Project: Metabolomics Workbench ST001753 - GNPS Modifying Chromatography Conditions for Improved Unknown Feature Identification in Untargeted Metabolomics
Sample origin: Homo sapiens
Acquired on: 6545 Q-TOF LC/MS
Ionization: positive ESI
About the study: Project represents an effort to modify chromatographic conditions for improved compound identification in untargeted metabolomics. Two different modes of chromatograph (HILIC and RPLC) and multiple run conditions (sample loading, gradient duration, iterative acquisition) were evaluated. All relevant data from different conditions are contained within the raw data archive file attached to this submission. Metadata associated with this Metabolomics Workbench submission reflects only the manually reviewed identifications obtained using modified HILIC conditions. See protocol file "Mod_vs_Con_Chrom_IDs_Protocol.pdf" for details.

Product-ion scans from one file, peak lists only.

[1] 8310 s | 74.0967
<peaks>
44.050/26%
45.058/4%
46.066/100%
74.097/19%
</peaks>

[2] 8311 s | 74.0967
<peaks>
44.050/35%
45.058/8%
46.066/100%
74.097/26%
</peaks>

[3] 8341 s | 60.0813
<peaks>
44.050/100%
45.058/26%
60.081/11%
</peaks>

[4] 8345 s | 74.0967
<peaks>
44.050/35%
45.058/4%
46.066/100%
74.097/24%
</peaks>

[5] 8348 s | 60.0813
<peaks>
42.034/4%
44.050/100%
45.058/34%
60.081/23%
</peaks>

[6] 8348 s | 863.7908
<peaks>
563.501/48%
564.505/100%
565.512/13%
566.523/11%
576.505/7%
577.514/14%
578.521/36%
579.529/4%
589.516/10%
590.519/43%
591.521/6%
603.534/11%
604.537/38%
846.755/4%
863.788/36%
</peaks>

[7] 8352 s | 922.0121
<peaks>
76.075/1%
538.867/1%
717.796/1%
789.985/1%
922.009/100%
</peaks>

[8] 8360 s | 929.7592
<peaks>
46.066/25%
929.754/100%
</peaks>

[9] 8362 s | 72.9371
<peaks>
42.035/14%
43.038/9%
44.013/18%
44.050/58%
46.065/4%
55.935/100%
56.049/13%
72.937/94%
</peaks>

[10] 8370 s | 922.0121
<peaks>
251.192/1%
540.888/1%
677.963/1%
903.279/1%
922.008/100%
</peaks>

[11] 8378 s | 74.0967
<peaks>
44.050/38%
46.066/100%
74.096/17%
</peaks>

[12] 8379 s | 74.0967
<peaks>
44.050/49%
45.058/6%
46.066/100%
74.097/25%
</peaks>

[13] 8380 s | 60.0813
<peaks>
44.050/100%
45.058/21%
60.081/24%
</peaks>

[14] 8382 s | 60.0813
<peaks>
44.050/100%
45.058/24%
60.081/15%
</peaks>

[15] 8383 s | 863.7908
<peaks>
83.087/6%
111.116/4%
121.100/5%
563.501/51%
564.505/100%
565.514/7%
575.496/4%
576.508/7%
577.519/20%
578.519/28%
589.519/20%
590.519/41%
591.533/9%
592.536/8%
603.532/5%
604.535/18%
863.785/34%
</peaks>

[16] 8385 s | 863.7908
<peaks>
83.084/4%
226.950/6%
266.257/4%
313.272/6%
563.501/55%
564.505/100%
565.509/9%
576.513/5%
577.518/21%
578.520/51%
589.517/25%
590.517/59%
592.538/5%
603.532/22%
604.537/34%
729.070/6%
846.756/4%
863.784/46%
</peaks>

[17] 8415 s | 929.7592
<peaks>
46.066/91%
47.069/7%
929.755/100%
</peaks>

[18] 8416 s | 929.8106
<peaks>
46.066/100%
47.069/5%
</peaks>

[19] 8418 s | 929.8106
<peaks>
46.066/100%
</peaks>

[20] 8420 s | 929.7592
<peaks>
46.066/80%
47.069/5%
929.755/100%
</peaks>

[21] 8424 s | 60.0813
<peaks>
43.018/5%
44.050/100%
45.058/21%
60.081/7%
</peaks>

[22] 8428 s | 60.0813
<peaks>
44.050/100%
45.058/15%
60.081/14%
</peaks>

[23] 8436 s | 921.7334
<peaks>
67.055/1%
158.960/1%
883.666/1%
921.730/100%
</peaks>

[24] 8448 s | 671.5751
<peaks>
64.976/1%
83.084/1%
124.033/1%
133.099/1%
147.116/1%
226.949/1%
234.219/1%
303.228/13%
671.572/100%
</peaks>

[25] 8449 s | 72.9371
<peaks>
42.033/3%
44.050/30%
44.998/12%
45.034/5%
45.053/4%
55.934/40%
55.977/2%
56.328/2%
57.244/2%
72.937/100%
</peaks>

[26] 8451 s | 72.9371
<peaks>
43.019/12%
44.050/44%
44.997/8%
55.935/100%
58.061/6%
72.937/92%
</peaks>

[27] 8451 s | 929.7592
<peaks>
46.066/31%
929.755/100%
</peaks>

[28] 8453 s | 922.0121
<peaks>
147.847/1%
922.007/100%
</peaks>

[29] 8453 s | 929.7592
<peaks>
46.066/38%
47.069/2%
929.755/100%
</peaks>

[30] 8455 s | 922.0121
<peaks>
921.728/24%
922.009/100%
</peaks>
